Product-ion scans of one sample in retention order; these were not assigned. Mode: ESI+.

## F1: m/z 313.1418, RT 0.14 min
91.0561;935
118.0861;248
119.0911;187
149.0245;999
205.0904;450
234.8940;175
239.0697;88

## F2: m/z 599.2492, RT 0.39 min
114.8922;243
269.0017;198
269.9986;198
276.8991;265
418.8610;270
435.0114;267
516.9100;233
550.8051;232
581.2374;203
599.2478;999

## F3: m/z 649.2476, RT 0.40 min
136.9410;178
294.8765;150
299.1371;194
480.9330;246
550.8917;188
550.9277;176
551.1960;205
566.9144;160
632.4415;151
649.2541;999

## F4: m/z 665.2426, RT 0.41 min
136.9405;751
218.9433;432
302.9440;416
318.9184;351
482.9404;396
484.9229;456
564.9247;568
566.9272;518
567.3104;689
665.2525;999

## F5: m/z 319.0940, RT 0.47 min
94.9302;84
136.9393;200
138.9380;229
176.8806;21
218.9442;60
220.9419;151
221.0401;45
236.9137;88
274.9106;77
319.0934;999

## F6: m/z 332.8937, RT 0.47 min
136.9392;999
234.9191;814
272.9436;59
272.9543;51
332.8958;339

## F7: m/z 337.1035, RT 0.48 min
138.9372;109
176.8767;184
254.9721;166
255.0730;111
277.0532;38
337.1084;999

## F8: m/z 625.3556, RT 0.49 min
89.0628;8
101.0975;11
176.8783;15
299.1342;10
409.1755;26
425.1369;136
426.1389;9
426.1526;18
427.1248;23
625.3553;999

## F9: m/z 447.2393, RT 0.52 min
59.0627;320
59.0884;16
60.0664;28
279.1251;34
429.2559;21
430.1965;32
447.2400;999

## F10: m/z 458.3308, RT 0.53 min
89.0573;68
413.1895;73
441.3237;38
458.3340;999

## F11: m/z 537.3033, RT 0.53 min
123.0930;166
299.0789;194
325.2096;68
455.1592;320
477.2674;246
537.3094;999

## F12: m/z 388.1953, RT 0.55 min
77.0422;56
105.0708;999
106.0729;549
111.0530;113
121.0649;163
122.0705;83
129.0564;132
282.1006;54
371.2363;124
371.3491;83

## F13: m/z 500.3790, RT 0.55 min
59.0523;66
145.1195;65
249.1872;85
291.2247;183
387.1657;106
411.3245;78
429.3213;64
447.3465;175
483.3569;326
500.3754;999

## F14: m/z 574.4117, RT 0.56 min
69.0722;16
103.0757;22
133.0909;6
159.1381;31
160.1331;25
189.1483;7
459.2859;42
557.4061;201
565.3964;12
574.4144;999

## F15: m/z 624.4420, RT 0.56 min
219.1721;83
220.1817;129
237.0878;103
281.1378;75
389.1866;66
393.3188;89
406.2112;90
415.2108;194
432.2412;93
624.4432;999

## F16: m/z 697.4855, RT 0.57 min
416.2350;34
433.2497;345
437.1929;277
453.1674;999
697.4911;752

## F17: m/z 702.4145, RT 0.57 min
119.0847;84
286.1403;146
287.1602;32
316.2508;999
387.1754;113
415.2225;271
432.2327;439
434.2446;80
438.1885;401
455.1628;82

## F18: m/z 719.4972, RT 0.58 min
119.0878;90
425.1399;136
433.2423;137
437.2061;138
453.1401;105
453.1713;999
454.1741;457
455.1562;211
719.4930;177
719.5063;389

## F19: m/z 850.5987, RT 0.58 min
119.0854;206
415.2143;510
416.2156;798
417.2217;999
418.2246;489
432.2470;237
433.2404;433
434.2432;484
435.2450;380
753.5024;235

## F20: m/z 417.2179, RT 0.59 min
91.0537;35
108.0887;21
117.0671;28
118.0707;26
119.0855;696
120.0891;551
121.0925;124
135.0830;86
136.0854;42
417.2181;999

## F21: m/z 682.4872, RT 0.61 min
119.0825;122
159.1326;101
268.1919;187
415.2093;999
432.2410;521
437.1929;156
438.1861;145
454.1661;113
455.1697;136
682.4810;399

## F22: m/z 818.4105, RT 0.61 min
119.0851;108
135.0805;30
281.1358;47
387.1804;208
404.2070;132
415.2115;999
432.2371;539
818.4077;183

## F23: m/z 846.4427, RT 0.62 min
119.0857;114
135.0801;33
281.1382;76
415.2103;999
432.2372;392
846.4402;150

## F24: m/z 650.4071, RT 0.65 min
119.0859;66
135.0797;24
219.1748;616
281.1393;21
415.2128;268
432.2374;114
650.4061;999

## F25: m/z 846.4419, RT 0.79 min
119.0860;89
135.0807;24
281.1388;59
415.2117;999
432.2387;302
846.4432;104

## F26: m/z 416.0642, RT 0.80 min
91.0556;24
107.0866;32
119.0865;999
120.0897;507
133.0654;35
135.0806;127
136.0846;59
281.1382;22
282.1421;29

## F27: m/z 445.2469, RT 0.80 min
59.0631;153
253.2023;42
364.3306;51
445.2437;999

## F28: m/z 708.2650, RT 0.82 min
119.0860;62
160.9744;52
275.0384;48
276.0483;47
277.0368;603
281.1339;47
294.0634;118
415.2112;241
438.1926;41
708.2702;999

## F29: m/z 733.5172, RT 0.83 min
147.1061;145
203.1600;76
319.2363;71
415.2105;135
416.2279;270
437.1752;46
437.1996;711
455.1839;141
551.1446;93
733.5261;999

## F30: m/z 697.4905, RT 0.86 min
103.0755;18
195.0392;65
283.1283;44
437.1890;235
617.1443;86
697.4844;999

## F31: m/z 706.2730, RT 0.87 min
119.0867;62
129.0655;35
158.9764;78
275.0384;721
277.0325;41
292.0703;68
310.0793;33
415.2121;225
704.0005;20
706.2692;999

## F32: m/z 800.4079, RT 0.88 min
119.0862;104
135.0811;38
281.1355;56
295.1166;33
313.1252;109
369.1832;499
386.2121;256
415.2121;999
432.2386;287
800.4171;210

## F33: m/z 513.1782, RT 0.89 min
233.0497;22
307.0857;26
319.0930;94
379.1082;36
379.1164;57
407.1851;37
453.1572;471
454.1792;65
471.1664;101
513.1812;999

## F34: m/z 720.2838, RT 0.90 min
158.9758;67
275.0389;646
306.0821;999
720.2832;769

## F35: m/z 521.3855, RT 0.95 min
191.1266;140
195.0343;266
218.1021;119
219.1734;188
347.3097;307
365.3065;110
459.1691;353
504.2362;999
512.8704;347
521.3777;277

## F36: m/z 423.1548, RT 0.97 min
149.0222;38
195.0359;33
196.0345;33
293.0363;54
294.0417;155
349.1011;80
350.0959;223
350.1126;44
406.1629;480
423.1564;999

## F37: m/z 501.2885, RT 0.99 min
59.0536;40
59.0627;64
119.0849;61
135.0807;15
280.2240;31
456.2847;67
501.2957;999

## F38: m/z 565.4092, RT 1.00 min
59.0623;53
133.0909;35
159.1335;44
195.0366;91
371.0632;63
393.0838;78
449.1435;81
505.2188;51
556.8980;114
565.4115;999

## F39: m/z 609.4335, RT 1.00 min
116.9670;88
133.0864;41
195.0357;999
549.2921;22
609.4359;535

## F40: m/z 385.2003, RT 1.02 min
59.0617;51
133.0642;999
235.1377;73
251.1277;610
256.2668;47
265.1526;78
283.1600;80
350.2762;25
367.1844;37
367.2042;56

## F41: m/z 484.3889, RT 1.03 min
279.2359;59
327.2058;93
403.3578;364
405.3371;53
413.3406;334
421.3722;85
431.3521;633
449.3620;527
467.3712;999
484.3903;771

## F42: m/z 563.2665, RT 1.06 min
59.0517;63
59.0642;237
195.0350;999
503.2952;184
503.3221;46

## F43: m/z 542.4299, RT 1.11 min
86.0986;41
104.1077;211
125.0005;104
184.0731;999
327.1948;35
469.1110;85
524.3124;294
525.1846;367
525.4000;129
542.4256;555

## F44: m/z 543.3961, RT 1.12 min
104.1087;199
184.0733;999
185.0768;307
423.1425;213
437.1853;259
525.3068;234
525.3373;486
526.1917;653
526.4009;206
534.8893;200

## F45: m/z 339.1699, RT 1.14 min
59.0645;178
158.9955;535
177.0066;205
219.0147;571
227.0478;726
256.9542;185
279.0408;451
283.1059;310
283.1213;801
339.1721;999

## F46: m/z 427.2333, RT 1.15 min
59.0633;518
59.0741;99
88.0774;16
115.1128;36
119.0895;91
324.3299;30
409.2519;68
427.2331;999

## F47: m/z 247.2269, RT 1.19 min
57.0715;999
71.0848;877
85.1017;768
111.1504;219

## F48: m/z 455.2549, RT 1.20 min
59.0630;512
446.8326;58
455.2535;999

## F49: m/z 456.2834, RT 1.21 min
59.0619;115
98.0962;42
133.0989;13
156.1381;182
235.1986;18
239.1478;18
403.3301;23
403.3528;8
439.3515;32
456.2873;999

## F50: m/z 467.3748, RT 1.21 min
135.0846;46
337.2271;216
413.3357;599
431.0413;326
449.3625;999

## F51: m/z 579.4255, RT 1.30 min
184.0732;220
195.0368;50
301.1423;106
452.1737;50
520.3423;63
521.3425;667
561.3992;58
562.2897;87
570.9130;122
579.4243;999

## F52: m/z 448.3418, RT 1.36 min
223.0506;116
279.1161;71
297.1360;56
319.0465;124
335.1666;37
375.1170;164
392.1027;36
413.3200;66
431.1751;999
448.3460;861

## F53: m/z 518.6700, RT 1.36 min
104.1063;197
119.0842;53
184.0729;999
415.2144;393
427.2071;299
459.2376;103

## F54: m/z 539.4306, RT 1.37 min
184.0703;139
319.1994;306
455.1878;438
485.4076;226
502.3272;307
503.4013;999
504.4154;808
521.4073;391
522.3967;157
539.4305;676

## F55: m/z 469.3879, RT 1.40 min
165.1268;95
203.0560;105
367.3693;141
397.3406;98
405.3789;99
415.3538;689
415.3802;100
433.3706;999
451.4000;156
469.3842;542

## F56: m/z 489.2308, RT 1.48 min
59.0628;330
119.0855;20
133.0666;17
195.0320;13
249.1117;28
250.1142;42
416.2166;47
472.2661;28
472.2855;44
489.2295;999

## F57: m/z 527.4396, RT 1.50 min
59.0628;278
104.1116;58
113.1054;50
328.1942;31
386.2918;42
468.2767;64
497.7843;79
509.2896;29
510.3960;38
527.4451;999

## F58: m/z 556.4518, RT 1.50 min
375.3591;37
379.2867;61
391.3591;100
405.3742;36
467.3900;66
485.3992;65
503.4120;273
521.4206;999
539.4324;312
556.4473;91

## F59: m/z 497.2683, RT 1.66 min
86.0979;43
104.1079;193
105.1110;50
124.9995;56
184.0737;999
185.0766;261
314.2778;51
478.3271;29
479.3322;391
495.7501;23

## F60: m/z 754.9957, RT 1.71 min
104.1084;65
184.0742;81
459.2410;95
459.2618;61
478.3047;24
478.3325;141
496.3385;795
518.3203;999
754.9893;449

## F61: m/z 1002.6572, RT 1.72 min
459.2499;14
478.3250;28
496.3405;114
497.3127;16
510.3554;20
518.3242;69
534.2911;13
599.4347;13
991.6693;248
1002.6566;999

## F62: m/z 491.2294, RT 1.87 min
183.0417;197
211.1276;39
229.0012;397
371.2339;77
379.1003;155
435.1662;999
491.2270;235

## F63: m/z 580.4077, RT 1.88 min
184.0732;114
504.3461;59
522.3560;999
580.4101;110

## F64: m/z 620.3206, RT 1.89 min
104.1088;56
184.0715;65
426.3592;171
445.2013;27
501.2153;35
504.2740;108
522.3577;44
560.2952;66
560.3147;62
620.3235;999

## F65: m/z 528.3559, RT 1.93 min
104.1074;55
161.0154;21
219.0501;19
334.1841;34
339.2878;15
425.2635;25
469.2520;16
469.2924;277
487.2040;130
528.3616;999

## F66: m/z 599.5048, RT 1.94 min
59.0622;64
319.1952;999
337.2059;245
470.2376;22
599.4984;359

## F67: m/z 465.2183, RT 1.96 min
119.0867;100
197.0725;125
220.1251;323
235.1480;999
237.1620;288
281.1071;96
299.1217;110
313.1381;98
331.1466;577
465.2189;301

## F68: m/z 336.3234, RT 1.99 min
89.0602;206
97.1021;24
133.0883;89
133.0971;25
149.1380;24
151.0972;999
212.2021;42
301.2924;33
319.2873;639
336.3250;521

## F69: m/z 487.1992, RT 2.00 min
59.0660;11
219.0542;115
319.1905;25
353.1241;82
427.0065;58
427.0321;10
443.3109;39
445.0212;69
469.3963;20
487.2001;999

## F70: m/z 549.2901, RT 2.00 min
59.0635;110
104.1096;34
119.0863;59
120.0867;22
184.0717;82
195.0358;31
437.1925;29
531.3585;85
532.2798;301
549.2904;999

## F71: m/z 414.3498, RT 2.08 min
59.0621;17
85.0279;50
135.0815;13
195.0360;47
312.0132;20
354.2952;63
355.2848;168
379.2965;65
397.3026;22
414.3550;999

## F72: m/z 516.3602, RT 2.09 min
104.1081;62
184.0724;245
327.2879;588
413.2723;368
445.3903;64
457.2924;999
516.3551;910

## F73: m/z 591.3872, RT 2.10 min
59.0625;64
195.0311;12
339.2454;27
436.1725;14
474.2690;9
533.3567;43
559.4048;10
573.4374;14
574.4490;21
591.3826;999

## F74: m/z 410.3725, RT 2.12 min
59.0634;469
115.0767;63
149.0232;554
167.0316;59
261.1495;57
279.1714;62
375.2545;77
393.2275;218
393.3396;61
410.3735;999

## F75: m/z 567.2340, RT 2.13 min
59.0634;161
195.0338;15
421.3224;24
429.3245;24
466.1837;70
509.3305;20
522.3635;20
526.2414;20
532.4270;34
567.2391;999

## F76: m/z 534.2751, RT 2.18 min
237.1620;21
244.9944;53
321.0310;62
335.1721;30
377.0912;168
433.1529;999
475.2587;33
489.2164;73
534.2771;577

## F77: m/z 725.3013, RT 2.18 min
116.9675;84
119.0834;33
134.9779;23
195.0361;999
237.0865;105
531.2693;23
725.3039;899

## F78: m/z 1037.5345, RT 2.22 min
119.0858;47
263.1293;26
307.1171;25
397.2003;58
398.2047;43
411.1830;33
531.2741;714
532.2774;999
548.3002;283
549.3030;417

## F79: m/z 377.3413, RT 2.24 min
89.0623;84
129.0094;110
147.0197;648
165.0334;122
175.0154;194
195.1255;405
256.9668;332
295.2037;123
321.0303;999
377.3361;218

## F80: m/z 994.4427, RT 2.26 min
377.0912;203
433.1508;318
489.2159;999
506.2404;306
865.3042;76
921.3682;51
977.4171;73
994.4477;332

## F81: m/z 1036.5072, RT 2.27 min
119.0861;37
307.1194;22
397.2005;59
411.1812;30
531.2743;999
547.2711;23
548.3000;420
1036.5098;320

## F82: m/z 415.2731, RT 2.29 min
119.0857;32
294.2666;29
295.1951;999
313.2049;378
331.2113;32
355.2181;249
373.2279;88

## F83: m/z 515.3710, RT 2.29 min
135.0768;5
247.1675;148
265.1785;213
265.2126;29
273.1830;160
291.1954;156
295.1966;8
429.1716;37
515.3694;999

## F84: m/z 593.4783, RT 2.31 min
295.1999;61
296.2006;80
313.2044;85
399.3088;316
491.2542;82
552.4426;159
558.4601;220
575.4624;80
576.4681;88
593.4735;999

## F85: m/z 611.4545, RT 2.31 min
279.2326;92
280.2363;93
295.1951;985
313.2060;396
551.4340;999
558.4631;104
569.4485;99
576.4700;246
594.4796;268
611.4498;248

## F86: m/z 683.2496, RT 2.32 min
116.9669;32
195.0365;504
232.9855;30
324.9095;58
427.0115;361
445.0212;124
623.3234;42
623.3354;30
625.3183;30
683.2532;999

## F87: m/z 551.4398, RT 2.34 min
59.0641;75
119.0862;228
120.0899;80
135.0792;52
236.1544;48
295.1932;982
313.2043;281
414.2004;96
534.2908;999
551.4395;807

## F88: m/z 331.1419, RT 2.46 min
92.0643;54
119.0876;82
149.0229;35
195.1195;53
220.1241;999
225.0693;57
235.1481;545
251.1395;230
273.0121;218
281.1087;126

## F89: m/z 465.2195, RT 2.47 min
119.0835;48
220.1228;334
222.1431;49
223.1487;80
225.0608;33
235.1469;769
237.1646;275
249.1604;69
331.1472;999

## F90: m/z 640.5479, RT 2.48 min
279.2345;293
297.2514;80
506.3664;121
525.3653;115
525.3810;82
543.3437;400
577.4693;136
605.4598;101
623.2648;180
640.5505;999

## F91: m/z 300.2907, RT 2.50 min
226.2197;38
259.0669;54
265.2654;54
283.1661;154
283.2671;112
283.2742;28
283.2856;63
300.2935;999

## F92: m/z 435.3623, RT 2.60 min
89.0636;298
133.0843;292
195.0348;363
239.1502;999
314.9855;150
399.3093;196
399.3329;140
400.3205;281
400.3396;169
417.3417;402

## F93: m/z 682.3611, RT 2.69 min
393.0865;6
525.1793;19
581.2449;102
637.3070;193
682.3651;999

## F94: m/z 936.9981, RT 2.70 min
219.1744;192
300.2855;21
581.2196;43
581.2537;80
583.3878;644
637.3083;999
638.3114;63
654.3342;268
659.2640;38
937.0068;28

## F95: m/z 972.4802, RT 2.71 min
581.2439;137
637.3071;999
654.3317;232
972.4855;194

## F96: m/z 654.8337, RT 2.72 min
337.0248;82
393.0873;76
469.1182;49
525.1807;239
581.2429;789
582.2476;81
637.3038;999
638.3113;221

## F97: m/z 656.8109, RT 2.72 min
525.1794;23
526.1833;42
527.1845;101
581.2418;67
582.2471;96
583.2496;401
637.3043;162
638.3086;31
639.3123;999
656.8121;44

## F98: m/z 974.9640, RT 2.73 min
581.2404;187
582.2507;101
637.3044;999
638.3069;303
639.3064;262
640.3058;78
654.3301;179
655.3361;103
659.2869;566
974.9622;549

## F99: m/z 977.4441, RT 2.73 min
637.3040;126
638.2899;22
638.3077;30
639.3021;30
639.3314;22
659.2845;999
660.2976;45
977.4357;856

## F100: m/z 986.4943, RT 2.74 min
581.2438;164
637.3043;999
654.3284;339
654.3667;47
659.2904;143
675.2621;72
676.2485;77
682.3593;905
683.3723;58
986.5013;332

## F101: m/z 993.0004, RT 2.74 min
355.3489;27
581.2421;234
637.3072;999
638.3094;73
654.3431;270
695.3571;905

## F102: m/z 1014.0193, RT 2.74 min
581.2285;146
637.3035;999
638.3209;361
654.3315;165
736.4009;844
737.4133;355
974.4205;197
974.9333;283
975.4412;510
1014.0085;247

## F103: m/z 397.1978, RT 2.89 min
83.0510;63
119.0855;622
149.0241;203
150.0236;95
199.1167;97
263.1329;84
276.9379;29
335.0345;126
380.2062;101
397.2013;999

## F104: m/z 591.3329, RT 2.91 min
59.0628;154
60.0637;35
135.0812;55
135.0899;8
177.1316;9
184.0711;42
279.2254;6
487.2227;8
573.4808;17
591.3362;999

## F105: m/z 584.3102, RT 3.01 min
107.0475;31
159.0803;188
175.0149;48
231.0766;52
253.1208;47
372.0548;32
483.1961;143
539.2548;999
567.4426;47
584.3150;988

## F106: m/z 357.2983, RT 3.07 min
59.0623;250
121.1047;143
135.1167;151
176.9571;346
265.2497;176
283.2632;365
339.2952;997
340.2495;839
340.3571;999
357.2975;778

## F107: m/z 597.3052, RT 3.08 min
59.0627;102
195.0345;49
263.2325;33
455.1223;41
537.2795;73
544.4634;45
561.5062;38
562.4862;156
579.4888;115
597.3062;999

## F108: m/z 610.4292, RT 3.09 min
151.0765;405
279.2479;66
355.0749;112
417.3707;725
441.3714;69
482.3828;72
557.3878;284
593.4125;134
593.4834;138
610.4336;999

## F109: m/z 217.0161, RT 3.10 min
83.0521;32
98.9775;123
111.0442;49
129.0733;53
155.0715;29
158.0168;89
175.9832;47
217.0193;999

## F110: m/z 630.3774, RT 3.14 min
83.0867;13
100.1132;104
119.0838;56
263.1299;26
397.1944;25
397.2138;29
411.1865;27
454.3798;20
531.2724;361
630.3845;999

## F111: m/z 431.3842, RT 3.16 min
116.9676;92
134.9792;58
165.0875;71
173.1307;54
195.0354;330
228.1949;90
237.0854;535
244.1910;175
312.2954;75
431.3868;999

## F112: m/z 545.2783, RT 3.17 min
165.0303;45
183.0413;130
229.0020;338
379.1075;168
435.1712;999
545.2753;462

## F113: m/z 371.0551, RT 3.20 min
59.0622;266
116.9683;427
195.0339;999
232.9872;78
250.9803;30
293.0021;66
310.9949;170
329.0047;465
353.0375;72
371.0550;952

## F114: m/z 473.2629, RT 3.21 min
59.0624;154
116.9695;42
134.9837;36
195.0366;228
219.1758;94
237.0800;59
279.0902;90
306.1995;40
415.1685;176
473.2615;999

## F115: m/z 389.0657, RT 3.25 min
116.9682;285
134.9782;30
152.9879;21
195.0362;999
329.2437;81
371.0542;238
389.0644;99

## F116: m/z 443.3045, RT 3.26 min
309.2104;261
323.2265;999
324.2286;27
327.2229;104
341.2376;435
359.2502;26
383.2487;319
383.2837;22
401.2589;40

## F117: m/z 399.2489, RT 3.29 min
173.0914;82
199.0706;205
285.1385;105
296.2987;285
299.1491;72
299.1673;107
341.1887;517
359.2084;157
381.3300;243
399.2480;999

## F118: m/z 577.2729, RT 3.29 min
232.9837;146
250.9915;102
293.0076;78
311.0139;97
435.3575;55
517.2555;999
535.2686;65
541.4611;44
559.4727;177
577.2654;173

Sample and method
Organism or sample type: Homo sapiens
Sample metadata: material: serum; treatment: aromatase inhibitor therapy; clinical group: no significant arthralgia, stayed on therapy; method: positive mode; time: 3 months
Data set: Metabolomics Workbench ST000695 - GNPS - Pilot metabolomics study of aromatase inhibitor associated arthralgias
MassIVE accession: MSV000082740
